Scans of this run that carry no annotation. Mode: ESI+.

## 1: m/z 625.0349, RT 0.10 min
masses: [477.9885,540.0063,558.0167,622.0288,623.0320]
heights: [0.047,0.120,0.040,1.000,0.190]

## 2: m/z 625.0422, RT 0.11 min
masses: [477.9893,540.0067,558.0167,622.0290,623.0322]
heights: [0.051,0.132,0.044,1.000,0.187]

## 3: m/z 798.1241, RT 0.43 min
masses: [160.0764,161.0796,177.1031,622.0294]
heights: [1.000,0.129,0.165,0.193]

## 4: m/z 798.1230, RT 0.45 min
masses: [160.0763,161.0794,177.1032,622.0294]
heights: [1.000,0.123,0.181,0.190]

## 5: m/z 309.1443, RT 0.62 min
masses: [97.0280,130.0889,135.0442,145.0274,163.0399,180.0888,181.0932]
heights: [0.043,0.073,0.118,0.085,0.413,1.000,0.065]

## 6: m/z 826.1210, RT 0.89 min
masses: [188.0717,189.0751,205.0974,622.0286,623.0327]
heights: [0.269,0.047,0.133,1.000,0.137]

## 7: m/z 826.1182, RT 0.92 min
masses: [188.0724,205.0982,622.0289,623.0324]
heights: [0.233,0.120,1.000,0.181]

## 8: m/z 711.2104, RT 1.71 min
masses: [365.0871,366.0942,367.1006,368.1037]
heights: [0.107,0.041,1.000,0.127]

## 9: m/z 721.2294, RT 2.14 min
masses: [163.0384,367.1352,368.1396,377.0827]
heights: [0.193,1.000,0.220,0.061]

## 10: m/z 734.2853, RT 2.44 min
masses: [137.0604,145.0499,179.0709,197.0829,376.1595,378.1028,381.1152]
heights: [0.104,0.054,0.153,0.091,0.041,0.047,1.000]

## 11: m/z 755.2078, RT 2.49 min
masses: [381.1225,397.0799,398.0869,399.0874,415.0917,622.0205,755.2054]
heights: [0.064,1.000,0.176,0.143,0.247,0.051,0.051]

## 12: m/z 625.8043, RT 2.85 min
masses: [477.9904,540.0059,541.0095,558.0145,622.0292,623.0320,624.0346]
heights: [0.050,0.115,0.094,0.041,0.524,1.000,0.173]

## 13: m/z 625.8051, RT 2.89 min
masses: [477.9899,540.0057,541.0086,558.0182,622.0289,623.0317,624.0349]
heights: [0.060,0.116,0.095,0.046,0.558,1.000,0.178]

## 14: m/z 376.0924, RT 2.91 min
masses: [117.0337,145.0292,149.0645,177.0554,178.0590,185.0423,195.0668,374.1895]
heights: [0.083,0.329,0.060,1.000,0.053,0.099,0.209,0.052]

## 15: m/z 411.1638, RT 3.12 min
masses: [136.0813,249.1109,409.1862,411.1631]
heights: [0.024,0.037,0.269,1.000]

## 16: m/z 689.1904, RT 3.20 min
masses: [441.1317,479.1396,521.1396,557.1452,603.1865,604.1892,645.1987,646.2042,647.2081,689.1880]
heights: [0.055,0.086,0.159,0.092,0.255,0.088,1.000,0.390,0.095,0.965]

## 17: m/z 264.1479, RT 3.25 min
masses: [72.0828,98.0604,137.0607,147.0453,173.0626,177.0710,186.0304,194.0735,201.0563,205.0657,206.0696,221.0605,222.0677,223.0749,233.0606,234.0671,237.0921,239.0695,249.0543,250.0630,251.0708,261.0558]
heights: [0.153,0.375,0.325,0.250,0.199,0.299,0.495,0.282,0.695,0.830,0.208,0.316,0.562,0.182,0.725,0.336,0.730,0.166,0.294,1.000,0.292,0.178]

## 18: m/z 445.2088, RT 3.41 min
masses: [135.0336,151.0210,152.0575,153.0609,163.0406,177.0562,181.0659,254.1636,262.1405]
heights: [0.061,0.042,1.000,0.051,0.181,0.128,0.043,0.061,0.094]

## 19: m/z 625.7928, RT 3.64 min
masses: [457.2053,457.7105,475.9944,477.9897,535.7615,536.2631,540.0080,541.0101,558.0157,622.0293,623.0323,624.0330,625.7894]
heights: [0.081,0.048,0.041,0.050,0.184,0.123,0.110,0.106,0.041,0.547,1.000,0.174,0.047]

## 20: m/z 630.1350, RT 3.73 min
masses: [85.0285,129.0535,203.0220,219.0198,237.0260,303.0506,304.0538,324.0243,325.0309,331.1004,332.1076,334.0629,359.0091,377.0202,395.0297,419.0305,430.3349,476.0791,485.0392,487.0860,503.0507,521.0613]
heights: [0.074,0.064,0.110,0.169,0.062,1.000,0.259,0.138,0.218,0.961,0.097,0.240,0.070,0.278,0.271,0.138,0.062,0.186,0.086,0.076,0.196,0.093]

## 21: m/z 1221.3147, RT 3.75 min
masses: [303.0507,304.0524,465.1039]
heights: [1.000,0.125,0.135]

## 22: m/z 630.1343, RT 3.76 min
masses: [273.2229,303.0526,324.0226,325.0327,331.1016,332.1025,334.0636,395.0322,430.3353,431.3518,457.7116,487.0849,534.7550,535.2498,535.7558,536.2595,536.7635,537.2712,592.3822,593.3850,617.7917,622.0288]
heights: [0.109,0.209,0.199,0.106,1.000,0.098,0.120,0.186,0.228,0.096,0.106,0.158,0.090,0.107,0.165,0.227,0.271,0.176,0.258,0.097,0.261,0.147]

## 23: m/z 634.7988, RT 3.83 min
masses: [145.0501,255.2106,273.2227,430.3293,457.2083,457.7111,458.2076,535.7627,536.2659,536.7665,537.2615,544.7623,545.2709,592.3873,593.3772,610.3961,616.7885,617.2881,625.7932,626.2961,626.7985,633.1492]
heights: [0.141,0.090,0.066,0.075,0.422,0.242,0.107,1.000,0.636,0.207,0.058,0.100,0.100,0.197,0.099,0.106,0.246,0.147,0.203,0.219,0.077,0.097]

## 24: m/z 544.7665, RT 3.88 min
masses: [127.0402,145.0485,161.1329,255.2093,273.2235,430.3299,431.3363,448.3412,457.2071,457.7095,458.2093,535.7613,536.2625,536.7644,544.7628]
heights: [0.041,0.056,0.074,0.099,0.043,0.141,0.041,0.124,0.416,0.252,0.082,1.000,0.572,0.212,0.063]

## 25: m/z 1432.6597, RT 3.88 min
masses: [255.2055,295.0935,1031.5211,1090.5597,1091.5321,1270.6158,1372.6422,1373.6425,1374.6346,1430.6259,1432.6588]
heights: [0.026,0.027,0.024,0.041,0.035,0.024,0.096,0.074,0.045,0.064,1.000]

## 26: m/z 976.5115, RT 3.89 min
masses: [163.0402,255.2124,435.2748,574.3796,575.3719,592.3834,634.3935,635.3983,754.4297,814.4654,914.4937,916.4882,917.5019,918.4900,974.4943,976.5124]
heights: [0.208,0.066,0.057,0.145,0.039,0.034,0.071,0.042,0.047,0.037,0.035,0.207,0.198,0.045,0.155,1.000]

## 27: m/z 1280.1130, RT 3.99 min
masses: [1030.5216,1090.5449,1210.5862,1211.5901,1212.5936,1270.6064,1271.6095,1272.6118,1273.6166]
heights: [0.041,0.041,0.225,0.134,0.053,1.000,0.665,0.289,0.095]

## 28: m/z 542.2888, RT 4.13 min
masses: [121.0655,130.0876,145.0511,161.1313,163.0378,163.0612,255.2096,273.2220,414.3405,430.3319,432.3563,435.2717,448.3422,457.2079,457.7070,458.2118,469.7358,527.7659,528.2625,535.7595,536.2660,536.7640]
heights: [0.049,0.054,0.140,0.152,0.092,0.047,0.166,0.072,0.065,0.135,0.050,0.066,0.111,0.556,0.225,0.059,0.056,0.086,0.092,1.000,0.358,0.150]

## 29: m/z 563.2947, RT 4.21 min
masses: [121.0658,145.0502,161.1332,255.2112,430.3325,457.2068,457.7079,490.3533,491.3570,512.2432,512.7449,526.7562,527.2572,527.7584,535.7612,536.2634,536.7641,556.7657]
heights: [0.047,0.079,0.070,0.068,0.105,0.439,0.134,0.133,0.054,0.108,0.045,0.390,0.156,0.055,1.000,0.360,0.094,0.096]

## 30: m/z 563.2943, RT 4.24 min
masses: [97.0289,115.0401,121.0662,127.0395,145.0499,161.1343,255.2105,430.3332,457.2063,457.7084,458.2090,490.3510,491.3593,512.2432,518.2428,526.7570,527.2568,527.7574,535.7610,536.2627,536.7637,556.7679]
heights: [0.046,0.048,0.070,0.042,0.097,0.097,0.088,0.100,0.471,0.162,0.045,0.131,0.052,0.116,0.043,0.524,0.228,0.068,1.000,0.358,0.080,0.105]

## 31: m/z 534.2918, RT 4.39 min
masses: [85.0287,97.0292,127.0406,140.1070,145.0506,147.1178,161.1341,255.2121,256.2147,273.2217,414.3365,415.3424,432.3489,435.2779,457.2068,457.7087,458.2096,526.7563,527.2588,527.7643,528.2657,528.7646]
heights: [0.043,0.048,0.046,0.083,0.109,0.043,0.181,0.192,0.047,0.095,0.159,0.053,0.146,0.084,1.000,0.296,0.084,0.080,0.045,0.592,0.239,0.066]

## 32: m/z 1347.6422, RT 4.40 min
masses: [295.1032,415.3215,416.3246,417.3345,577.3738,578.3764]
heights: [0.069,1.000,0.283,0.141,0.151,0.062]

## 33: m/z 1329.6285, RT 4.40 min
masses: [145.0504,163.0607,181.1233,295.1040,325.1133,397.3122,415.3218,416.3251,417.3364,418.3397,577.3734,578.3769,579.3878,580.3923,709.4153]
heights: [0.045,0.084,0.046,0.093,0.055,0.054,1.000,0.295,0.328,0.083,0.155,0.052,0.114,0.047,0.067]

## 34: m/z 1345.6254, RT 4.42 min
masses: [163.0610,295.1036,415.3217,416.3250,417.3336,577.3738,578.3775]
heights: [0.045,0.062,1.000,0.288,0.096,0.130,0.045]

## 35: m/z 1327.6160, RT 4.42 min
masses: [115.0395,133.0499,145.0510,163.0612,241.0705,259.0828,273.2213,295.1029,325.1141,397.3094,399.3273,415.3224,416.3251,417.3367,418.3397,577.3741,578.3762,579.3892,580.3922,709.4170]
heights: [0.047,0.075,0.104,0.205,0.044,0.081,0.085,0.220,0.155,0.081,0.131,0.759,0.221,1.000,0.255,0.172,0.063,0.385,0.120,0.041]

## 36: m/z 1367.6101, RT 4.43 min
masses: [133.0492,145.0487,163.0619,259.0788,273.2233,295.1032,296.1067,325.1128,399.3287,415.3209,416.3253,417.3359,418.3404,457.1576,577.3754,578.3777,579.3909,580.3914,711.4324,1329.6202,1330.6360,1367.6084]
heights: [0.049,0.078,0.161,0.091,0.069,0.292,0.055,0.148,0.127,0.487,0.258,1.000,0.223,0.050,0.235,0.205,0.464,0.119,0.076,0.069,0.094,0.973]

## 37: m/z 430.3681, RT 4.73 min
masses: [148.1231,161.1339,179.0349,255.2111,273.2225,412.3546,413.3577,430.3689]
heights: [0.029,0.120,0.035,0.061,0.080,0.200,0.058,1.000]

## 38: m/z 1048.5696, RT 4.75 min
masses: [829.3307,1048.5663]
heights: [0.070,1.000]

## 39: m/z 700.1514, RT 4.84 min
masses: [147.0436,153.0184,273.0763,274.0797,329.0338,347.0424,348.0486,365.0529,366.0577,583.0903,601.1005,602.1037]
heights: [0.096,0.182,1.000,0.184,0.128,0.238,0.065,0.174,0.055,0.075,0.179,0.075]

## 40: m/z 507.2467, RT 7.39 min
masses: [124.9382,170.9803,171.9817,227.0070,325.2153,461.2034,462.2079,479.2156,507.2474]
heights: [0.046,0.463,0.024,0.091,0.051,0.163,0.055,0.025,1.000]

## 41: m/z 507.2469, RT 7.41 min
masses: [124.9399,170.9808,227.0071,245.0200,325.2131,433.2099,461.2046,479.2105,505.3224,507.2449]
heights: [0.101,0.351,0.109,0.031,0.052,0.034,0.133,0.040,0.030,1.000]

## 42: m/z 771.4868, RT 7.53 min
masses: [304.2575,771.4852]
heights: [0.041,1.000]

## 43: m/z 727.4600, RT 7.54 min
masses: [184.0747,727.4606]
heights: [0.028,1.000]

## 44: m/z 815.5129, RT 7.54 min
masses: [815.5114]
heights: [1.000]

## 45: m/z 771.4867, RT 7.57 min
masses: [771.2622,771.4861]
heights: [0.011,1.000]

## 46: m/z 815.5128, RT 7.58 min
masses: [815.4144,815.5133]
heights: [0.029,1.000]

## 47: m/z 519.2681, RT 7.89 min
masses: [517.3675,519.2639]
heights: [0.048,1.000]

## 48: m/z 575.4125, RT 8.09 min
masses: [575.4121,575.4860]
heights: [1.000,0.051]

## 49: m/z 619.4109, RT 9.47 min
masses: [149.0005,289.9423,290.9272,291.9366,331.9550,333.9540,351.9585,353.9507,393.9713,395.9633,413.9788,415.9708,455.9869,457.9793,475.9925,477.9879,478.9877,493.4012,540.0077,541.0098,558.0149,619.4106]
heights: [0.054,0.075,0.040,0.049,0.133,0.042,0.071,0.069,0.220,0.043,0.136,0.148,0.250,0.064,0.237,0.447,0.043,0.079,1.000,0.119,0.357,0.182]

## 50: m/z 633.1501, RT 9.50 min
masses: [633.1508]
heights: [1.000]

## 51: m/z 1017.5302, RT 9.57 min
masses: [959.5688,960.5751,961.5773]
heights: [1.000,0.507,0.161]

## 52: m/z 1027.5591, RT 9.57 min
masses: [959.5726,960.5747,961.5815,962.5828,1025.7217]
heights: [1.000,0.562,0.160,0.044,0.057]

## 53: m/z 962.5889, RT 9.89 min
masses: [519.2959,681.3513,682.3495,683.3616,684.3639,736.5352,737.5395,760.4890,799.5588,962.5892]
heights: [0.018,0.063,0.026,0.106,0.032,0.078,0.038,0.017,0.018,1.000]

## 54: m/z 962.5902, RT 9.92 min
masses: [681.3280,683.3527,736.5300,737.5311,738.5300,962.5907]
heights: [0.070,0.093,0.402,0.148,0.072,1.000]

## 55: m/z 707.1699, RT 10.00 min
masses: [707.1703]
heights: [1.000]

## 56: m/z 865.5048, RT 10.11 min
masses: [519.2950,559.2869,797.5183,798.5193,799.5278]
heights: [0.092,0.049,1.000,0.574,0.146]

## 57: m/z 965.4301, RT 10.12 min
masses: [519.2923,797.5176,798.5211,799.5193]
heights: [0.069,1.000,0.489,0.126]

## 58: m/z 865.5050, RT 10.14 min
masses: [519.2908,797.5183,798.5222,799.5264,819.4984]
heights: [0.095,1.000,0.507,0.131,0.048]

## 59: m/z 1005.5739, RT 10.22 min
masses: [306.2791,681.3436,937.5824,938.5864,939.5907]
heights: [0.044,0.051,1.000,0.714,0.154]

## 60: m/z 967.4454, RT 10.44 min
masses: [519.2963,799.5336,800.5364,801.5325,802.5417]
heights: [0.046,1.000,0.557,0.158,0.053]

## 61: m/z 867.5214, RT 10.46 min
masses: [216.9274,284.8133,342.7786,519.2916,521.3027,799.5350,800.5365,801.5485]
heights: [0.057,0.054,0.066,0.107,0.065,1.000,0.564,0.181]

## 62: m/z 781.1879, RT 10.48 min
masses: [146.9816,184.0742,595.4674,719.4650,778.5271,781.1865]
heights: [0.062,1.000,0.068,0.042,0.066,0.338]

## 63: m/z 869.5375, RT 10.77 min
masses: [521.3035,561.3044,801.5460,802.5492,803.5577,804.5488]
heights: [0.119,0.044,1.000,0.609,0.137,0.050]

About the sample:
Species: Solanum lycopersicum
Instrument: maXis
Study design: Tomato samples from different sources (grocery store, farmer's market, home garden), product types (fresh, canned, sundried) and ripening days were profiled by untargeted LC-MS/MS for a food metabolomics class. The design allows comparison of storage time and product type.
Setting: Grocery Store
Material: tomato fruit
Extract: ethanol-water (19:1)
Organic: yes
Method: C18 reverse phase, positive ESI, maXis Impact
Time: day 1
Treatment: fresh
Strain: cherry tomato
Study: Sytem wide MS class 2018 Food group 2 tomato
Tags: tomato, food, GFOP
